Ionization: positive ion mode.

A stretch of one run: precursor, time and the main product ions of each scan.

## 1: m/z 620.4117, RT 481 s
245.934;9.79
331.954;9.34
393.971;10.99
413.980;8.38
415.973;8.02
455.989;7.49
475.991;8.42
477.988;12.07
540.005;25.00
558.018;9.97
617.453;7.20
617.937;6.95
618.433;6.03
620.411;100.00

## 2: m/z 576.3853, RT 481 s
80.053;2.05
177.113;1.95
221.140;2.79
265.156;1.67
311.300;3.01
337.313;1.95
450.764;1.74
565.384;4.06
572.428;4.00
573.358;2.54
573.426;26.90
573.912;3.29
574.418;4.90
576.384;100.00

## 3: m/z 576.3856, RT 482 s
85.101;1.81
89.059;2.83
133.085;3.32
177.110;2.30
336.252;1.81
337.311;2.22
338.315;2.28
439.756;2.28
565.401;2.41
572.422;1.88
573.419;9.97
573.906;4.97
574.423;4.68
576.385;100.00

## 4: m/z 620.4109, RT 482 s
245.936;21.34
246.920;14.03
269.939;13.26
289.943;13.65
331.952;14.95
351.959;14.40
393.970;28.22
413.975;16.41
455.990;17.90
475.990;21.29
477.987;30.76
540.005;68.90
558.017;23.46
620.412;100.00

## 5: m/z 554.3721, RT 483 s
89.059;2.33
133.086;3.73
177.113;1.96
188.104;2.11
221.135;1.13
254.146;2.11
524.526;1.25
543.892;1.45
544.386;1.52
551.380;3.16
551.887;2.11
552.343;1.47
552.393;1.69
554.372;100.00

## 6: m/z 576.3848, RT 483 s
89.061;1.40
124.080;1.52
133.087;3.37
166.092;4.03
177.097;1.49
276.159;2.22
337.312;1.84
385.246;1.46
565.389;2.13
573.425;3.74
573.902;2.25
574.374;2.64
574.423;3.71
576.385;100.00

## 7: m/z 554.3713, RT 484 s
89.059;2.57
107.069;2.16
133.085;2.25
141.168;1.50
144.075;1.50
177.111;3.66
188.106;1.66
232.124;1.75
543.381;3.47
543.878;2.25
551.394;2.00
551.891;1.97
552.396;4.47
554.374;100.00

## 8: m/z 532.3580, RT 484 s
102.067;3.19
133.083;2.18
177.116;2.02
188.062;1.41
337.307;1.37
359.272;1.37
406.236;1.49
507.290;2.46
521.365;3.55
521.867;2.02
529.396;3.55
530.302;1.33
530.389;2.50
532.358;100.00

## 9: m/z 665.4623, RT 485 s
85.103;2.48
149.097;3.35
169.112;2.84
184.071;2.74
189.113;2.28
199.132;2.64
311.295;4.92
409.228;3.70
477.355;2.69
505.357;3.60
651.456;3.04
662.419;4.21
663.451;18.46
665.462;100.00

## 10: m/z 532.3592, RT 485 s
80.053;1.94
89.060;5.12
155.162;1.32
177.116;1.75
188.103;2.30
221.136;4.06
254.146;1.86
395.224;1.72
481.258;1.50
521.370;4.17
529.392;2.05
530.364;3.18
530.839;1.75
532.359;100.00

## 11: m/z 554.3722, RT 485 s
93.072;1.88
133.086;4.07
188.097;3.32
243.130;1.98
305.163;1.72
336.250;1.61
380.283;3.11
396.233;1.66
417.238;3.11
535.185;1.61
543.392;2.15
551.394;7.88
552.397;6.54
554.370;100.00

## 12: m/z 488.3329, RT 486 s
89.059;4.37
133.085;2.44
144.070;2.36
164.111;1.86
188.105;2.22
195.130;2.15
232.131;3.22
233.120;2.79
292.230;2.22
314.157;1.86
320.705;2.01
481.056;2.87
485.403;2.08
488.331;100.00

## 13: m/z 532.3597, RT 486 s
83.090;1.90
89.056;1.90
121.062;1.90
133.085;5.23
144.079;2.69
188.096;1.64
199.123;1.74
342.343;2.17
408.976;1.64
521.373;4.80
529.882;2.64
530.387;1.95
530.853;2.06
532.359;100.00

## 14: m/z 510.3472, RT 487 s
89.057;6.39
117.090;3.77
123.044;3.85
133.087;3.03
146.088;4.26
177.110;3.93
179.106;2.78
188.104;5.24
255.149;3.27
285.250;3.20
373.211;4.01
499.367;3.60
508.326;3.03
510.343;100.00

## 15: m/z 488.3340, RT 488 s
83.088;3.30
89.061;3.30
175.142;3.50
199.124;3.10
210.118;3.40
222.226;3.20
230.044;2.90
233.112;16.70
235.129;3.80
317.033;3.50
485.334;5.60
486.303;3.40
486.373;3.80
488.332;100.00

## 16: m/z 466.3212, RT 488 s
89.060;8.15
133.084;10.33
153.080;5.62
161.088;5.26
173.130;6.16
177.106;7.79
187.147;7.24
195.100;7.24
227.146;6.16
253.297;5.62
328.256;5.26
411.370;6.34
412.370;9.24
466.320;100.00

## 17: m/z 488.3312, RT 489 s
156.099;4.28
166.091;4.17
177.113;6.13
179.187;4.28
187.035;3.70
201.156;4.05
211.120;4.98
229.129;3.59
229.168;4.05
233.117;10.30
234.117;3.93
336.238;3.82
485.392;3.70
488.331;100.00

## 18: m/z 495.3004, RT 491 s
144.964;2.63
169.086;4.69
189.113;2.63
209.121;2.52
231.217;2.86
236.130;3.09
269.179;2.63
307.157;2.63
353.737;2.63
406.372;3.66
453.387;2.86
476.356;2.86
493.382;5.72
495.298;100.00

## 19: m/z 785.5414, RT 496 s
117.093;3.39
215.122;4.03
309.291;4.03
643.911;3.74
689.402;3.81
775.974;3.88
781.497;5.65
781.595;3.81
782.485;4.94
782.531;3.81
782.993;6.49
783.532;13.34
784.007;5.30
785.537;100.00

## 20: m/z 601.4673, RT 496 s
140.073;1.25
149.097;1.19
179.116;0.98
185.137;1.14
189.105;0.98
319.234;1.06
427.372;1.06
435.811;0.95
505.370;1.00
598.399;2.91
598.890;1.30
599.424;4.59
599.884;1.03
601.465;100.00

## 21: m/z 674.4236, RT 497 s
121.103;8.12
223.139;7.93
227.199;27.47
291.156;7.16
309.275;7.16
411.366;10.44
417.236;6.96
511.402;7.74
603.452;7.93
671.471;28.64
671.933;7.54
672.438;25.15
672.467;31.91
674.423;100.00

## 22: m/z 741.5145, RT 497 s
98.989;3.50
133.082;4.38
309.279;12.61
339.329;4.03
416.210;3.50
457.248;4.12
483.353;3.85
737.919;3.41
738.509;10.07
738.967;7.71
739.398;3.85
739.479;3.41
739.541;4.20
741.514;100.00

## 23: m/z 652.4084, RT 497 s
89.061;4.72
141.071;4.72
171.142;6.49
179.141;4.61
227.202;14.28
228.206;6.61
309.285;8.62
344.982;5.43
369.235;5.90
649.444;10.74
649.471;12.40
649.943;10.27
650.427;15.82
652.411;100.00

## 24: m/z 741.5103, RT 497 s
99.087;4.02
159.118;4.02
215.127;5.36
281.139;4.94
323.251;6.80
432.297;4.12
656.095;5.66
737.475;5.36
738.459;12.26
738.949;6.90
739.016;5.15
739.493;10.10
739.979;5.66
741.514;100.00

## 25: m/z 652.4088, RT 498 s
227.200;19.79
228.201;6.20
309.278;6.20
311.302;5.41
339.322;7.39
399.239;6.07
437.381;5.28
483.365;6.46
649.426;8.31
649.491;12.40
649.921;8.84
650.433;18.08
650.483;9.89
652.411;100.00

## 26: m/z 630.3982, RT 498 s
85.097;5.97
99.043;5.22
172.908;5.67
177.110;4.78
227.202;33.59
228.206;12.54
283.248;4.78
311.294;6.42
439.356;14.62
611.448;6.42
627.454;8.21
627.924;6.71
628.423;15.67
630.393;100.00

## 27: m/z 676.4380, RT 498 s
117.093;8.64
184.073;10.91
215.134;14.20
227.196;10.08
309.271;11.32
568.291;7.41
628.467;8.23
672.920;8.03
673.421;13.78
673.491;37.87
673.970;8.64
674.421;96.29
674.928;38.89
676.440;100.00

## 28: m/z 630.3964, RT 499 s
117.093;4.63
201.158;4.78
227.202;21.23
309.279;7.03
353.294;6.43
377.218;4.93
427.355;6.88
479.288;5.38
627.389;10.16
627.441;14.79
627.478;10.76
627.912;8.52
628.426;19.43
630.388;100.00

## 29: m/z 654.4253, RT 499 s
171.112;5.88
199.140;5.16
211.095;12.48
227.197;19.51
309.278;6.31
399.246;6.03
467.376;5.88
637.468;8.03
650.422;5.88
651.452;14.92
651.956;6.03
652.416;58.54
652.911;55.81
654.422;100.00

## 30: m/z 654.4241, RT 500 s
219.169;5.46
227.125;8.25
227.200;6.68
301.149;5.46
309.277;13.23
339.328;7.16
381.234;5.46
637.468;7.40
651.398;7.40
651.459;11.29
652.096;5.83
652.405;55.08
652.910;21.12
654.421;100.00

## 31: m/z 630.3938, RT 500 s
95.087;4.46
111.042;4.07
227.197;16.66
228.215;7.48
283.259;9.58
310.279;5.91
311.296;6.17
441.374;4.86
614.507;4.86
627.448;15.61
627.895;4.99
628.408;7.75
628.478;8.80
630.392;100.00

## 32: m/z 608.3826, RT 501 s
146.092;2.79
227.199;26.27
283.267;4.55
301.206;3.06
351.693;3.06
467.379;3.06
468.370;2.97
604.890;3.06
605.413;5.48
605.452;3.44
605.928;3.44
606.424;4.55
606.482;3.25
608.384;100.00

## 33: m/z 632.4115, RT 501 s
134.109;2.55
199.111;2.62
227.203;20.07
228.202;3.69
323.258;3.62
427.084;2.62
588.077;3.05
628.907;3.26
629.331;4.54
629.448;10.14
629.924;4.82
630.396;75.54
630.897;53.71
632.412;100.00

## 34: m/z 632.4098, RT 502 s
217.126;4.14
227.199;14.66
228.206;4.99
309.275;4.68
311.295;4.37
329.195;3.04
489.934;3.35
613.428;3.20
629.404;3.12
629.455;6.48
629.926;7.72
630.396;79.35
630.898;35.72
632.413;100.00

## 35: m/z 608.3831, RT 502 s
117.053;4.69
183.105;4.14
209.071;4.55
227.201;17.38
228.202;5.52
259.197;4.69
309.275;4.14
337.235;4.41
545.222;5.38
602.937;4.28
605.426;7.31
605.901;7.86
606.391;8.55
608.385;100.00

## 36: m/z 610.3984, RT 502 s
167.071;2.61
227.202;22.39
228.212;4.06
277.229;2.68
300.291;2.75
323.214;2.68
607.410;3.26
607.449;3.77
607.861;3.04
607.918;6.23
608.382;64.50
608.473;5.58
608.885;41.97
610.398;100.00

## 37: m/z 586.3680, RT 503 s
153.087;5.63
173.098;3.75
227.203;30.96
228.202;11.13
261.147;4.56
288.938;6.43
359.280;4.69
570.312;4.02
583.428;7.24
583.722;3.62
583.901;4.29
584.398;5.36
584.697;4.29
586.370;100.00

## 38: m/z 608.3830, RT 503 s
85.105;4.99
97.082;4.99
124.084;5.75
215.141;8.78
227.201;36.30
228.205;6.66
311.281;4.54
385.254;4.84
397.365;4.99
430.285;5.29
594.695;5.75
605.422;9.68
606.415;16.49
608.384;100.00

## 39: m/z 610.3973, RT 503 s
89.060;2.24
121.062;1.25
227.199;15.67
228.217;2.14
257.172;1.32
309.276;1.38
339.330;1.98
379.324;1.19
555.428;1.68
607.430;2.27
607.922;6.35
608.382;38.82
608.885;24.13
610.398;100.00

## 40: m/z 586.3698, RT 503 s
133.080;4.51
177.115;5.53
227.200;46.42
239.146;4.95
239.173;4.80
257.232;4.51
265.249;4.37
393.964;5.09
558.015;7.57
583.380;5.68
583.423;5.68
584.394;10.77
584.433;9.75
586.368;100.00

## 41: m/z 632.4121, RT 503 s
156.975;3.92
183.095;4.04
203.183;5.26
227.202;11.14
311.297;4.77
374.206;4.16
460.063;4.29
532.841;4.16
629.436;12.36
629.749;4.04
630.400;18.73
630.431;17.38
630.897;17.38
632.410;100.00

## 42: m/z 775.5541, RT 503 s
99.079;4.88
233.170;3.72
283.269;4.30
309.280;8.68
564.374;3.80
771.504;5.79
772.009;4.30
772.502;11.98
772.798;4.71
772.976;8.92
773.462;4.63
773.533;19.09
774.008;6.53
775.552;100.00

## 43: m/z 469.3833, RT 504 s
163.907;3.48
167.095;3.78
175.095;2.87
242.211;3.03
247.857;2.42
271.094;3.18
408.045;5.75
409.401;3.78
424.144;4.99
466.531;23.14
467.338;6.05
467.399;4.69
467.541;6.20
469.385;100.00

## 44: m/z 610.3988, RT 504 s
148.093;1.66
173.079;1.61
185.114;2.14
227.197;15.66
228.203;1.61
321.238;1.61
411.364;2.54
467.362;1.82
607.445;3.43
607.922;11.58
608.381;27.05
608.432;4.28
608.885;21.12
610.400;100.00

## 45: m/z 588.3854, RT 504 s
81.073;2.42
97.103;2.42
141.090;3.22
227.201;23.43
228.201;5.37
303.153;3.16
511.461;2.21
581.037;2.42
585.436;4.29
585.905;5.23
586.052;2.62
586.371;53.56
586.872;40.26
588.384;100.00

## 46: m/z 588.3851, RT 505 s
105.069;1.07
227.201;15.48
228.206;3.44
323.210;2.03
519.665;1.10
558.004;1.69
571.334;1.24
571.938;1.07
585.423;1.86
585.907;7.14
586.045;2.31
586.369;27.98
586.870;15.95
588.385;100.00

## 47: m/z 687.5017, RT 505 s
81.070;2.24
215.128;2.98
223.062;2.98
225.039;2.98
309.277;3.73
326.287;2.81
371.098;2.35
684.390;2.75
684.468;4.76
684.913;2.52
685.451;8.20
685.493;15.60
685.960;3.79
687.501;100.00

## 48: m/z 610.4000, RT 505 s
109.100;2.63
155.073;2.77
227.200;14.15
228.223;6.62
377.219;3.91
385.243;2.63
467.368;3.06
485.351;4.48
607.419;4.13
607.924;7.18
608.382;4.55
608.418;4.05
608.895;8.32
610.396;100.00

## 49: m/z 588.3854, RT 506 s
213.112;0.95
227.198;9.12
228.202;4.91
323.222;1.76
411.364;1.30
550.327;1.04
573.420;1.13
585.373;1.41
585.904;5.57
586.044;2.28
586.317;1.56
586.369;14.11
586.874;11.66
588.385;100.00

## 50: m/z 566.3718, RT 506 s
97.066;1.92
135.114;1.84
156.071;2.07
172.129;3.07
175.146;2.46
227.198;15.20
228.202;4.68
249.145;1.92
251.086;2.00
282.275;2.46
310.303;3.22
333.226;2.30
564.353;21.95
566.372;100.00

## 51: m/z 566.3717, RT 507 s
89.060;1.05
133.101;1.52
201.170;1.28
227.199;17.47
260.935;1.08
559.118;1.25
563.344;1.66
563.402;2.10
563.897;1.18
564.266;1.86
564.357;26.34
564.432;1.76
564.858;9.46
566.372;100.00

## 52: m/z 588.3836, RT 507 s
137.102;1.63
181.109;1.63
184.186;1.72
213.122;2.11
227.197;7.94
411.368;1.63
558.013;1.67
580.092;1.44
585.368;1.87
585.417;2.30
585.907;3.73
586.038;1.72
586.397;6.70
588.386;100.00

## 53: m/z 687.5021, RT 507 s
131.074;3.92
251.047;2.33
283.265;2.79
341.021;2.66
359.022;3.59
445.119;4.25
597.471;2.79
616.391;2.33
649.410;2.66
684.020;2.66
684.427;3.45
684.975;2.86
685.479;9.77
687.504;100.00

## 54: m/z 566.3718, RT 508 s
113.054;0.95
221.143;0.98
223.124;1.50
227.201;7.68
228.204;1.39
241.198;1.47
318.222;1.20
321.191;1.33
563.408;1.01
563.890;1.28
564.361;7.87
564.462;1.14
564.843;3.46
566.373;100.00

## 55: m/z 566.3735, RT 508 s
227.199;9.48
257.147;1.28
281.086;1.47
282.283;1.74
463.373;1.32
513.330;1.28
544.016;1.51
563.372;1.81
563.430;1.78
563.883;2.42
564.036;1.36
564.364;6.54
564.864;3.82
566.371;100.00

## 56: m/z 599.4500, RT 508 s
179.064;1.82
287.148;2.08
293.176;1.57
305.156;1.89
317.171;2.20
345.202;3.84
388.784;2.20
503.455;1.64
567.053;1.82
578.400;2.08
594.433;1.64
596.418;2.45
597.454;2.52
599.450;100.00

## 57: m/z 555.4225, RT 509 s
227.202;5.14
228.207;4.53
301.694;2.23
310.240;2.53
311.302;2.38
411.361;2.69
435.370;2.07
477.298;2.30
539.402;2.00
552.380;2.69
552.444;1.92
553.252;2.92
553.372;2.76
555.423;100.00

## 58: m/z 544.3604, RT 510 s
89.063;2.35
123.039;2.15
133.092;2.15
157.099;2.96
186.120;3.07
193.008;2.25
227.195;4.50
233.065;2.76
271.153;2.25
442.269;3.17
541.371;5.22
541.438;4.81
542.347;3.48
544.358;100.00

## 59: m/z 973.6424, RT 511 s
215.158;3.05
227.201;3.14
228.205;6.28
291.203;2.97
323.231;3.05
419.923;3.32
969.699;3.23
970.554;3.58
970.697;3.93
970.741;4.89
971.121;4.36
971.615;10.91
971.698;6.98
973.640;100.00

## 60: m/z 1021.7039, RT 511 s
199.133;0.86
227.199;2.36
309.280;0.90
391.172;0.79
853.581;0.81
934.121;0.90
968.624;0.92
1017.150;0.86
1017.670;17.91
1018.422;1.06
1018.671;12.11
1019.671;6.21
1019.723;2.52
1021.702;100.00

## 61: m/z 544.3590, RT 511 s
95.088;2.76
186.135;3.58
211.059;2.76
254.148;5.22
255.122;2.66
257.047;3.27
351.237;2.87
380.751;2.56
409.103;3.89
430.337;2.66
447.294;3.07
507.314;2.56
541.895;2.66
544.358;100.00

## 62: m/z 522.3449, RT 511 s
95.083;6.13
152.122;6.96
190.894;8.07
191.100;5.57
227.203;17.55
228.202;6.13
235.127;5.57
409.269;8.91
460.365;6.68
501.331;7.24
509.262;6.41
519.331;5.85
519.657;6.41
522.344;100.00

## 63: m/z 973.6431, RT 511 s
227.198;9.12
283.266;3.09
309.280;3.23
310.281;3.16
773.447;2.80
777.506;2.80
891.576;3.09
964.988;2.87
969.619;5.03
969.681;5.03
970.628;2.87
970.677;3.59
971.695;9.41
973.642;100.00

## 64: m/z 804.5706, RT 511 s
87.043;18.75
117.090;44.43
175.132;21.53
185.121;19.45
186.118;17.36
309.279;34.38
429.287;29.17
445.284;17.02
800.542;20.48
801.043;19.09
801.513;32.98
801.573;56.93
802.530;100.00
803.019;37.16

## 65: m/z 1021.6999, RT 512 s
227.200;2.90
307.248;1.05
821.518;1.18
822.522;2.06
937.959;1.39
1016.756;1.54
1017.670;8.07
1018.300;1.98
1018.592;1.00
1018.666;8.61
1018.735;3.29
1019.557;1.31
1019.683;6.48
1021.703;100.00

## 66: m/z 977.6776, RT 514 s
227.201;1.82
228.210;1.00
307.263;0.69
309.277;0.67
311.293;0.84
777.505;0.90
845.602;0.90
973.646;10.39
974.646;4.93
975.632;2.15
975.666;2.48
975.741;1.66
976.110;0.90
977.677;100.00

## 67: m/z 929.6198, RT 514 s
227.203;19.45
311.294;5.18
846.563;4.54
925.118;7.70
925.620;9.47
926.069;9.09
926.630;7.83
926.681;5.30
926.896;5.43
927.068;5.05
927.656;18.81
927.845;5.68
927.910;7.07
929.623;100.00

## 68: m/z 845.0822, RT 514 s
205.085;25.61
309.279;28.57
323.256;25.11
578.364;25.11
593.380;21.18
824.515;22.17
841.541;35.47
841.598;30.53
841.638;31.02
842.053;37.92
842.547;32.50
842.606;53.19
843.030;29.07
845.081;100.00

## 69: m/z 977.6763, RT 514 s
133.085;1.66
227.200;3.04
229.147;0.97
229.208;1.46
777.530;0.95
819.529;1.01
903.063;1.11
973.635;4.68
973.695;3.42
974.633;3.34
974.739;2.41
975.637;2.39
975.694;1.80
977.675;100.00

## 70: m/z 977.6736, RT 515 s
227.200;4.08
360.168;1.32
777.504;2.23
973.598;2.51
973.676;3.14
973.717;2.76
974.124;1.41
974.622;1.35
974.682;1.54
975.604;1.38
975.659;1.63
975.700;1.76
976.123;1.70
977.674;100.00

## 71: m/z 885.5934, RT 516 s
309.273;11.13
800.025;8.21
802.536;9.12
803.016;7.85
805.539;7.67
881.553;14.60
881.636;10.77
882.091;7.67
882.542;12.59
882.622;17.70
883.560;8.21
883.633;29.57
883.713;12.04
885.593;100.00

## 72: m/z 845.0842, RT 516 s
117.091;6.43
193.127;7.97
199.137;6.90
213.109;6.43
309.279;9.96
311.302;7.81
445.294;6.74
841.495;10.27
841.570;60.36
842.132;6.58
842.574;38.14
843.092;7.51
843.569;41.34
845.084;100.00

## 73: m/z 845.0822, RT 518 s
133.089;6.37
199.133;7.46
309.282;23.71
587.357;9.08
757.513;5.42
759.009;8.54
829.999;5.29
840.548;5.83
841.569;39.84
842.071;6.10
842.125;5.69
842.561;29.42
843.575;38.36
845.082;100.00

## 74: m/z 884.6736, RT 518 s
227.200;100.00
307.262;8.02
308.269;7.42
309.279;11.35
660.924;5.90
801.529;6.96
880.307;6.05
880.594;15.43
880.942;6.81
881.076;6.81
881.576;28.59
882.565;16.04
883.074;9.08
884.666;21.94

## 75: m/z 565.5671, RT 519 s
118.096;10.83
133.092;8.60
282.279;70.36
283.286;16.88
309.326;28.34
310.276;10.83
310.313;50.63
311.315;29.93
313.191;15.92
327.335;27.71
389.263;10.51
562.419;15.92
563.382;9.55
565.570;100.00

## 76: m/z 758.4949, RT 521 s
133.087;18.05
133.110;11.75
189.161;12.61
235.167;10.31
275.119;14.04
309.279;27.22
483.289;10.31
502.283;17.76
705.939;11.46
754.980;13.18
755.489;47.85
756.013;23.78
756.504;39.55
758.496;100.00

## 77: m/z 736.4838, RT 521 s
132.986;13.01
309.277;40.65
358.240;15.86
411.349;17.08
455.654;15.04
657.925;14.23
733.464;23.17
733.540;67.87
733.930;14.23
733.977;18.70
734.515;25.61
734.809;13.42
734.979;17.08
736.487;100.00

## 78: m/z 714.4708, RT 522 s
151.094;13.38
177.112;11.37
243.162;20.40
305.238;11.71
309.269;17.05
325.279;12.04
380.758;14.72
618.045;12.71
711.450;12.37
711.535;30.10
711.952;16.05
712.139;12.71
712.458;39.14
714.474;100.00

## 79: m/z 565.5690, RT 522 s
123.045;6.68
237.129;8.25
281.295;11.59
282.243;10.41
282.276;94.29
283.289;17.68
309.326;7.86
310.311;99.80
311.291;16.89
327.365;8.64
328.339;7.07
329.344;8.84
563.378;10.02
565.569;100.00

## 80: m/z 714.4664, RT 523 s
147.076;10.23
283.155;19.80
305.250;12.87
309.278;20.79
311.294;12.54
322.807;11.22
323.259;10.89
402.724;9.57
598.416;9.90
649.481;12.21
711.428;21.78
711.501;23.44
712.443;29.37
714.473;100.00

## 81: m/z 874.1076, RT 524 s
95.087;23.08
789.013;24.60
790.512;23.08
791.513;22.55
792.272;19.99
870.070;90.22
870.577;63.04
870.629;21.53
871.073;24.10
871.112;21.53
871.582;41.01
872.568;35.37
872.603;32.82
874.109;100.00

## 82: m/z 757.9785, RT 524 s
177.116;62.96
227.102;44.44
243.177;40.74
243.215;50.62
244.161;45.68
309.273;44.44
311.286;51.85
445.283;48.15
473.344;46.91
501.277;66.67
586.905;46.91
754.986;72.84
755.514;96.30
755.568;100.00

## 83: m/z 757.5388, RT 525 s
85.068;3.75
89.060;5.34
131.098;5.34
133.075;5.00
162.135;4.54
174.084;3.98
186.123;4.54
235.189;4.77
283.264;5.00
501.303;3.98
693.032;3.86
754.173;4.43
755.491;10.11
757.540;100.00

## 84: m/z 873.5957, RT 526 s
133.085;8.28
307.259;9.77
367.218;6.51
790.534;10.65
869.586;20.12
870.067;34.03
870.574;27.37
870.659;6.81
871.080;6.66
871.273;6.51
871.561;15.98
871.622;12.28
872.050;7.84
873.602;100.00

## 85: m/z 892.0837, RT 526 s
85.103;15.88
253.111;15.11
283.254;14.34
309.283;22.09
419.139;17.45
811.046;13.95
812.996;15.50
813.059;20.15
887.644;16.28
888.575;30.62
888.659;37.59
889.120;22.48
889.607;20.15
892.091;100.00

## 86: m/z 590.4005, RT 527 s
89.070;12.34
145.092;10.39
186.124;10.39
253.105;14.28
256.232;11.04
267.178;10.39
291.187;11.04
411.350;11.36
587.426;17.21
587.460;14.61
587.547;100.00
588.519;12.99
588.558;44.48
590.395;22.73

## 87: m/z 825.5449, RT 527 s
105.068;19.59
131.940;17.53
217.183;17.53
283.270;29.39
291.162;17.53
307.260;21.65
571.365;36.09
746.999;17.53
822.542;36.60
823.509;39.18
823.592;30.94
823.852;22.17
824.029;48.97
825.549;100.00

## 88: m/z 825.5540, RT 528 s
175.129;17.72
309.263;25.76
311.297;18.40
517.118;12.71
735.434;12.71
812.597;14.38
821.508;13.71
821.617;15.72
822.036;21.07
822.544;34.11
822.615;12.04
823.539;31.45
824.040;26.76
825.549;100.00

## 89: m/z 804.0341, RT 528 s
93.071;14.03
203.046;10.67
263.233;11.58
309.276;20.42
329.245;10.97
370.198;10.36
447.278;11.58
519.277;10.67
801.057;15.55
801.517;63.72
801.573;100.00
801.738;12.50
802.021;45.12
804.029;66.75

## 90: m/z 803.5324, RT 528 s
307.259;16.94
309.280;19.81
715.475;13.12
799.544;13.60
800.018;13.60
800.486;12.65
800.560;12.41
800.631;15.04
801.024;15.04
801.464;15.27
801.512;26.98
801.564;54.39
802.025;41.04
803.529;100.00

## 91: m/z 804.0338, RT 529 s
117.092;27.50
307.266;22.27
309.276;48.82
310.282;60.20
453.323;20.38
592.912;19.43
724.964;18.01
783.860;22.76
800.536;34.61
801.023;18.96
801.509;55.48
801.560;29.39
802.027;24.17
804.026;100.00
